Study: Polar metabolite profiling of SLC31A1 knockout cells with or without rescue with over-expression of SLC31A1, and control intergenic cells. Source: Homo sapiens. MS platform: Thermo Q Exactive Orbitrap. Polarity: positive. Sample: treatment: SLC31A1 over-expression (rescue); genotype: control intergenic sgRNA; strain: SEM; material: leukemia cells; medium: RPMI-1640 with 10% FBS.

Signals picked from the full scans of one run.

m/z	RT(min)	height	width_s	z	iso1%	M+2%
101.107	7.38	2.1e6	10	-	-	-
116.038	7.38	1.9e6	11	-	-	-
117.102	7.38	1.7e6	11	-	-	-
90.091	7.38	1.5e6	13	-	-	-
158.129	7.38	1.4e6	11	-	-	-
142.134	7.38	1.4e6	18	-	-	-
100.087	7.38	1.3e6	19	-	-	-
116.103	7.38	1.1e6	10	-	-	-
197.140	7.38	9.6e5	10	-	-	-
71.069	7.38	8.9e5	14	-	-	-
141.139	7.38	8.6e5	18	-	-	-
100.076	7.38	7.6e5	19	-	-	-
283.132	7.38	7.0e5	19	-	-	-
96.081	7.38	6.9e5	18	-	-	-
116.118	7.38	6.9e5	25	-	-	-
116.084	7.38	6.1e5	16	-	-	-
89.107	7.38	5.3e5	13	-	-	-
98.060	7.38	4.9e5	10	-	-	-
84.081	7.38	4.9e5	13	-	-	-
88.087	7.38	4.7e5	14	-	-	-
76.076	7.38	4.3e5	11	-	-	-
172.097	7.38	3.5e5	61	-	-	-
169.108	7.40	3.7e6	6	-	-	-
145.097	7.40	3.6e6	6	-	-	-
102.066	7.40	3.6e6	6	-	-	-
194.085	7.40	3.5e6	6	-	-	-
167.093	7.40	3.3e6	6	-	-	-
179.093	7.40	3.3e6	10	-	-	-
270.091	7.40	3.3e6	8	-	-	-
193.108	7.40	3.2e6	6	-	-	-
152.082	7.40	3.1e6	8	-	-	-
131.082	7.40	3.1e6	6	-	-	-
138.066	7.40	3.0e6	6	-	-	-
184.108	7.40	2.9e6	6	-	-	-
181.108	7.40	2.9e6	6	-	-	-
125.107	7.40	2.9e6	10	-	-	-
254.096	7.40	2.9e6	6	-	-	-
143.082	7.40	2.8e6	6	-	-	-
156.077	7.40	2.8e6	6	-	-	-
158.118	7.40	2.7e6	13	-	-	-
117.066	7.40	2.6e6	8	-	-	-
123.067	7.40	2.6e6	6	-	-	-
194.104	7.40	2.5e6	6	-	-	-
114.066	7.40	2.3e6	10	-	-	-
166.098	7.40	2.2e6	11	-	-	-
141.066	7.40	2.0e6	8	-	-	-
195.088	7.40	2.0e6	8	-	-	-
211.119	7.40	2.0e6	10	-	-	-
183.124	7.40	2.0e6	16	-	-	-
183.088	7.40	2.0e6	8	-	-	-
153.077	7.40	2.0e6	6	-	-	-
209.104	7.40	2.0e6	8	-	-	-
182.092	7.40	2.0e6	8	-	-	-
139.087	7.40	1.9e6	8	-	-	-
175.098	7.40	1.9e6	6	-	-	-
141.077	7.40	1.9e6	6	-	-	-
414.007	7.40	1.9e6	10	-	-	-
197.103	7.40	1.9e6	8	-	-	-
148.087	7.40	1.8e6	6	-	-	-
207.124	7.40	1.8e6	8	-	-	-
208.119	7.40	1.8e6	6	-	-	-
168.077	7.40	1.8e6	6	-	-	-
176.092	7.40	1.8e6	16	-	-	-
165.077	7.40	1.8e6	10	-	-	-
220.119	7.40	1.8e6	8	-	-	-
104.107	7.40	1.8e6	10	-	-	-
196.108	7.40	1.8e6	8	-	-	-
187.108	7.40	1.7e6	11	-	-	-
185.103	7.40	1.7e6	10	-	-	-
191.093	7.40	1.7e6	8	-	-	-
205.108	7.40	1.7e6	11	-	-	-
164.093	7.40	1.6e6	10	-	-	-
234.134	7.40	1.6e6	148	-	-	-
155.082	7.40	1.6e6	6	-	-	-
141.102	7.40	1.6e6	10	-	-	-
142.061	7.40	1.5e6	8	-	-	-
164.082	7.40	1.5e6	6	-	-	-
198.124	7.40	1.5e6	10	-	-	-
195.124	7.40	1.5e6	8	-	-	-
144.077	7.40	1.5e6	8	-	-	-
146.154	7.40	1.5e6	8	-	-	-
222.135	7.40	1.4e6	8	-	-	-
196.120	7.40	1.4e6	11	-	-	-
178.098	7.40	1.4e6	10	-	-	-
116.081	7.40	1.4e6	16	-	-	-
180.113	7.40	1.4e6	8	-	-	-
127.098	7.40	1.4e6	18	-	-	-
153.102	7.40	1.3e6	8	-	-	-
236.114	7.40	1.3e6	10	-	-	-
232.119	7.40	1.3e6	10	-	-	-
157.108	7.40	1.3e6	14	-	-	-
100.051	7.40	1.3e6	6	-	-	-
169.097	7.40	1.2e6	6	-	-	-
218.104	7.40	1.2e6	11	-	-	-
188.093	7.40	1.2e6	10	-	-	-
381.137	7.40	1.2e6	13	-	-	-
159.113	7.40	1.1e6	6	-	-	-
172.109	7.40	1.1e6	8	-	-	-
217.119	7.40	1.1e6	6	-	-	-
182.104	7.40	1.1e6	10	-	-	-
159.076	7.40	1.1e6	10	-	-	-
171.088	7.40	1.1e6	10	-	-	-
146.092	7.40	1.1e6	10	-	-	-
160.108	7.40	1.1e6	8	-	-	-
113.082	7.40	1.1e6	13	-	-	-
194.118	7.40	1.1e6	10	-	-	-
294.054	7.40	1.0e6	11	-	-	-
189.114	7.40	1.0e6	10	-	-	-
186.124	7.40	1.0e6	8	-	-	-
75.055	7.40	1.0e6	24	-	-	-
86.096	7.40	9.9e5	10	-	-	-
173.092	7.40	9.9e5	10	-	-	-
186.087	7.40	9.8e5	21	-	-	-
162.103	7.40	9.4e5	8	-	-	-
199.119	7.40	9.3e5	10	-	-	-
173.081	7.40	9.3e5	121	-	-	-
200.103	7.40	8.9e5	11	-	-	-
191.129	7.40	8.8e5	10	-	-	-
182.129	7.40	8.3e5	10	-	-	-
193.134	7.40	8.3e5	6	-	-	-
99.067	7.40	8.2e5	18	-	-	-
203.103	7.40	8.1e5	13	-	-	-
115.050	7.40	8.0e5	11	-	-	-
150.066	7.40	8.0e5	19	-	-	-
194.092	7.40	7.9e5	11	-	-	-
189.124	7.40	7.9e5	13	-	-	-
227.114	7.40	7.7e5	11	-	-	-
166.134	7.40	7.5e5	18	-	-	-
139.061	7.40	7.1e5	13	-	-	-
151.087	7.40	7.0e5	14	-	-	-
180.077	7.40	7.0e5	13	-	-	-
167.155	7.40	6.9e5	8	-	-	-
246.134	7.40	6.9e5	11	-	-	-
204.087	7.40	6.7e5	16	-	-	-
132.077	7.40	6.6e5	11	-	-	-
243.134	7.40	6.5e5	19	-	-	-
116.079	7.40	6.3e5	14	-	-	-
167.082	7.40	6.3e5	6	-	-	-
222.099	7.40	6.2e5	18	-	-	-
192.088	7.40	6.2e5	8	-	-	-
114.055	7.40	6.1e5	14	-	-	-
187.119	7.40	5.7e5	6	-	-	-
214.119	7.40	5.4e5	35	-	-	-
198.135	7.40	5.0e5	18	-	-	-
177.077	7.40	5.0e5	21	-	-	-
359.182	7.40	4.9e5	22	-	-	-
147.076	7.40	4.9e5	37	-	-	-
201.135	7.40	4.8e5	14	-	-	-
111.075	7.40	4.7e5	11	-	-	-
165.102	7.40	4.7e5	21	-	-	-
221.140	7.40	4.7e5	10	-	-	-
236.150	7.40	4.6e5	27	-	-	-
238.092	7.40	4.5e5	11	-	-	-
210.088	7.40	4.5e5	14	-	-	-
103.050	7.43	4.2e5	11	-	-	-
184.061	7.46	7.5e5	19	-	-	-
211.155	7.46	6.6e5	10	-	-	-
199.156	7.46	6.3e5	16	-	-	-
158.081	7.46	6.1e5	33	-	-	-
247.093	7.46	5.4e5	18	-	-	-
180.150	7.46	5.4e5	11	-	-	-
97.064	7.46	5.4e5	14	-	-	-
178.134	7.46	4.9e5	24	-	-	-
84.044	7.46	4.3e5	41	-	-	-
184.145	7.46	4.3e5	19	-	-	-
105.067	7.46	3.6e5	11	-	-	-
652.031	7.46	3.6e5	16	-	-	-
169.061	7.46	3.5e5	30	-	-	-
226.122	7.46	3.5e5	16	-	-	-
339.170	7.48	7.4e5	8	-	-	-
646.023	7.48	4.7e5	18	-	-	-
123.075	7.48	3.3e5	13	-	-	-
95.024	7.51	1.2e6	11	-	-	-
111.079	7.51	5.4e5	10	-	-	-
154.086	7.51	5.3e5	25	-	-	-
152.047	7.51	5.0e5	30	-	-	-
206.103	7.54	3.6e6	13	-	-	-
174.085	7.54	2.3e6	14	-	-	-
119.049	7.54	1.1e6	10	-	-	-
123.044	7.54	1.0e6	14	-	-	-
229.155	7.54	9.2e5	21	-	-	-
130.068	7.54	7.9e5	11	-	-	-
147.044	7.54	6.6e5	11	-	-	-
385.198	7.54	6.2e5	18	-	-	-
196.072	7.54	5.8e5	11	-	-	-
202.071	7.54	4.8e5	14	-	-	-
110.060	7.54	3.5e5	29	-	-	-
252.049	7.56	3.9e5	11	-	-	-
145.100	7.59	2.1e6	14	-	-	-
191.105	7.59	8.8e5	11	-	-	-
212.071	7.59	7.9e5	19	-	-	-
127.076	7.59	4.0e5	10	-	-	-
393.169	7.59	3.8e5	13	-	-	-
228.099	7.62	2.8e6	11	-	-	-
88.076	7.62	2.7e6	6	-	-	-
128.071	7.62	1.5e6	18	-	-	-
212.118	7.62	1.3e6	27	-	-	-
153.066	7.62	1.1e6	22	-	-	-
381.181	7.62	7.7e5	11	-	-	-
207.106	7.62	4.8e5	8	-	-	-
339.159	7.62	4.1e5	11	-	-	-
118.065	7.62	3.7e5	16	-	-	-
168.138	7.62	3.4e5	14	-	-	-
212.015	7.67	2.7e6	11	-	-	-
128.143	7.67	3.2e5	37	-	-	-
317.154	7.70	1.1e6	26	-	-	-
105.067	7.70	3.4e5	35	-	-	-
212.057	7.72	5.6e5	16	-	-	-
635.274	7.72	3.6e5	22	-	-	-
212.175	7.75	2.1e6	22	-	-	-
212.076	7.75	1.4e6	30	-	-	-
212.127	7.75	1.1e6	24	-	-	-
339.621	7.75	9.3e5	30	2	33	-
300.195	7.75	5.0e5	14	-	-	-
211.758	7.75	3.9e5	13	-	-	-
788.616	7.75	3.6e5	19	-	-	-
212.066	7.78	1.4e6	24	-	-	-
212.130	7.78	1.1e6	30	-	-	-
550.709	7.78	8.8e5	19	2	54	-
212.112	7.80	2.3e6	26	-	-	-
314.175	7.80	1.7e6	19	-	-	-
212.061	7.80	1.4e6	19	-	-	-
212.115	7.80	1.4e6	30	-	-	-
212.134	7.80	5.9e5	27	-	-	-
290.072	7.80	5.1e5	26	-	-	-
125.071	7.83	3.7e6	6	-	-	-
309.065	7.83	3.7e6	6	-	-	-
138.066	7.83	3.7e6	6	-	-	-
130.098	7.83	3.7e6	8	-	-	-
150.103	7.83	3.6e6	8	-	-	-
169.108	7.83	3.6e6	6	-	-	-
139.098	7.83	3.5e6	6	-	-	-
193.108	7.83	3.3e6	10	-	-	-
138.103	7.83	3.3e6	6	-	-	-
152.082	7.83	3.3e6	6	-	-	-
102.066	7.83	3.2e6	6	-	-	-
114.103	7.83	3.1e6	6	-	-	-
181.108	7.83	3.1e6	6	-	-	-
168.069	7.83	3.0e6	41	-	-	-
184.108	7.83	2.9e6	8	-	-	-
166.098	7.83	2.9e6	6	-	-	-
165.114	7.83	2.8e6	8	-	-	-
123.067	7.83	2.7e6	6	-	-	-
131.082	7.83	2.7e6	8	-	-	-
195.088	7.83	2.6e6	10	-	-	-
197.103	7.83	2.6e6	5	-	-	-
117.066	7.83	2.6e6	6	-	-	-
146.154	7.83	2.6e6	8	-	-	-
125.107	7.83	2.5e6	6	-	-	-
144.113	7.83	2.5e6	6	-	-	-
143.082	7.83	2.4e6	6	-	-	-
194.104	7.83	2.3e6	6	-	-	-
157.097	7.83	2.3e6	6	-	-	-
156.077	7.83	2.3e6	6	-	-	-
139.087	7.83	2.3e6	8	-	-	-
114.066	7.83	2.3e6	6	-	-	-
149.082	7.83	2.1e6	6	-	-	-
175.098	7.83	2.1e6	8	-	-	-
183.124	7.83	2.0e6	6	-	-	-
178.109	7.83	2.0e6	6	-	-	-
99.092	7.83	2.0e6	6	-	-	-
153.077	7.83	2.0e6	10	-	-	-
164.082	7.83	2.0e6	10	-	-	-
177.113	7.83	2.0e6	8	-	-	-
191.093	7.83	1.9e6	10	-	-	-
148.087	7.83	1.9e6	8	-	-	-
164.093	7.83	1.8e6	6	-	-	-
168.077	7.83	1.8e6	10	-	-	-
142.061	7.83	1.8e6	14	-	-	-
196.108	7.83	1.8e6	8	-	-	-
141.102	7.83	1.7e6	10	-	-	-
158.092	7.83	1.6e6	6	-	-	-
202.109	7.83	1.6e6	10	-	-	-
194.117	7.83	1.6e6	8	-	-	-
195.124	7.83	1.6e6	5	-	-	-
201.087	7.83	1.5e6	29	-	-	-
155.082	7.83	1.5e6	6	-	-	-
141.077	7.83	1.5e6	10	-	-	-
140.118	7.83	1.5e6	8	-	-	-
144.077	7.83	1.5e6	6	-	-	-
182.092	7.83	1.4e6	8	-	-	-
165.077	7.83	1.4e6	8	-	-	-
157.108	7.83	1.4e6	11	-	-	-
127.098	7.83	1.4e6	6	-	-	-
90.091	7.83	1.4e6	13	-	-	-
156.113	7.83	1.3e6	10	-	-	-
152.118	7.83	1.3e6	6	-	-	-
75.055	7.83	1.3e6	10	-	-	-
101.107	7.83	1.3e6	6	-	-	-
150.066	7.83	1.2e6	11	-	-	-
127.050	7.83	1.2e6	8	-	-	-
144.102	7.83	1.2e6	11	-	-	-
193.133	7.83	1.1e6	11	-	-	-
178.097	7.83	1.1e6	14	-	-	-
86.096	7.83	1.1e6	8	-	-	-
216.124	7.83	1.0e6	8	-	-	-
95.060	7.83	9.5e5	8	-	-	-
169.072	7.83	9.1e5	8	-	-	-
243.134	7.83	8.9e5	10	-	-	-
167.154	7.83	8.1e5	21	-	-	-
238.092	7.83	7.9e5	14	-	-	-
256.133	7.83	7.6e5	24	-	-	-
202.180	7.83	6.5e5	27	-	-	-
284.164	7.83	5.4e5	19	-	-	-
309.159	7.83	5.2e5	22	-	-	-
160.133	7.83	5.0e5	16	-	-	-
119.090	7.83	4.7e5	11	-	-	-
158.173	7.83	4.3e5	6	-	-	-
212.012	7.86	3.1e6	22	-	-	-
170.129	7.86	2.8e6	40	-	-	-
212.079	7.86	2.7e6	30	-	-	-
354.285	7.86	1.7e6	18	-	-	-
341.247	7.86	1.7e6	8	-	-	-
401.196	7.86	1.2e6	14	-	-	-
841.137	7.86	8.3e5	29	-	-	-
285.184	7.86	8.1e5	16	-	-	-
711.131	7.86	6.8e5	22	-	-	-
521.217	7.86	6.7e5	24	-	-	-
323.175	7.86	5.4e5	18	-	-	-
387.180	7.86	5.4e5	22	-	-	-
371.185	7.86	5.3e5	22	-	-	-
234.071	7.86	4.7e5	21	-	-	-
144.138	7.86	4.2e5	72	-	-	-
257.153	7.88	3.2e6	26	-	-	-
343.190	7.88	2.0e6	21	-	-	-
634.271	7.88	1.9e6	18	-	-	-
461.139	7.88	1.7e6	16	-	-	-
867.341	7.88	1.1e6	16	-	-	-
339.170	7.88	1.0e6	21	-	-	-
102.128	7.88	9.4e5	132	-	-	-
415.132	7.88	6.9e5	32	-	-	-
89.035	7.88	5.1e5	18	-	-	-
130.050	7.88	4.6e5	18	-	-	-
143.154	7.88	4.3e5	49	-	-	-
386.196	7.88	3.7e5	13	-	-	-
198.043	7.88	3.7e5	43	-	-	-
164.067	7.91	5.6e5	56	-	-	-
212.179	7.94	2.5e6	26	-	-	-
228.099	7.94	2.4e6	16	-	-	-
130.163	7.94	4.1e5	11	-	-	-
175.108	7.96	2.9e6	19	-	-	-
106.086	7.96	1.7e6	8	-	-	-
596.217	7.96	1.1e6	16	-	-	-
212.073	7.96	9.8e5	8	-	-	-
212.017	7.96	8.5e5	13	-	-	-
156.102	7.96	7.0e5	19	-	-	-
212.066	7.96	6.6e5	8	-	-	-
173.165	7.96	3.5e5	45	-	-	-
377.141	7.99	3.7e5	6	-	-	-
810.134	8.02	8.8e5	13	-	-	-
123.040	8.02	7.7e5	48	-	-	-
355.289	8.02	3.7e5	30	-	-	-
438.379	8.02	3.2e5	32	-	-	-
112.076	8.02	3.1e5	37	-	-	-
160.097	8.04	9.1e5	43	-	-	-
128.143	8.04	3.5e5	35	-	-	-
299.161	8.07	6.8e5	40	-	-	-
128.118	8.10	2.8e6	8	-	-	-
117.066	8.10	2.4e6	6	-	-	-
152.082	8.10	2.2e6	6	-	-	-
149.082	8.10	2.1e6	6	-	-	-
130.098	8.10	1.7e6	8	-	-	-
193.108	8.10	1.7e6	6	-	-	-
141.077	8.10	1.4e6	6	-	-	-
102.066	8.10	1.4e6	6	-	-	-
169.109	8.10	1.4e6	10	-	-	-
255.044	8.10	1.3e6	6	-	-	-
87.055	8.10	1.3e6	6	-	-	-
385.129	8.10	9.4e5	21	-	-	-
104.074	8.10	9.1e5	19	-	-	-
218.104	8.10	7.8e5	8	-	-	-
161.082	8.10	7.0e5	6	-	-	-
158.165	8.10	4.9e5	70	-	-	-
141.085	8.10	4.8e5	11	-	-	-
238.130	8.10	3.7e5	13	-	-	-
180.124	8.10	3.3e5	16	-	-	-
130.061	8.10	3.2e5	53	-	-	-
173.092	8.12	1.7e6	19	-	-	-
104.067	8.12	1.0e6	21	-	-	-
244.129	8.12	7.4e5	18	-	-	-
205.082	8.12	6.5e5	14	-	-	-
231.134	8.12	4.3e5	27	-	-	-
169.145	8.12	4.1e5	6	-	-	-
158.093	8.15	3.0e6	18	-	-	-
198.089	8.15	2.3e6	11	-	-	-
236.014	8.15	3.9e5	18	-	-	-
130.154	8.15	3.2e5	33	-	-	-
249.108	8.18	1.9e6	11	-	-	-
306.130	8.18	7.7e5	16	-	-	-
209.003	8.18	5.8e5	19	-	-	-
104.099	8.18	3.6e5	22	-	-	-
141.066	8.20	1.8e6	33	-	-	-
347.182	8.20	8.0e5	22	-	-	-
161.056	8.20	5.0e5	13	-	-	-
104.076	8.20	4.7e5	13	-	-	-
231.145	8.20	4.0e5	19	-	-	-
489.391	8.20	3.5e5	26	-	-	-
236.150	8.23	6.1e5	33	2	25	-
149.027	8.26	8.6e5	16	-	-	-
174.063	8.26	4.7e5	16	-	-	-
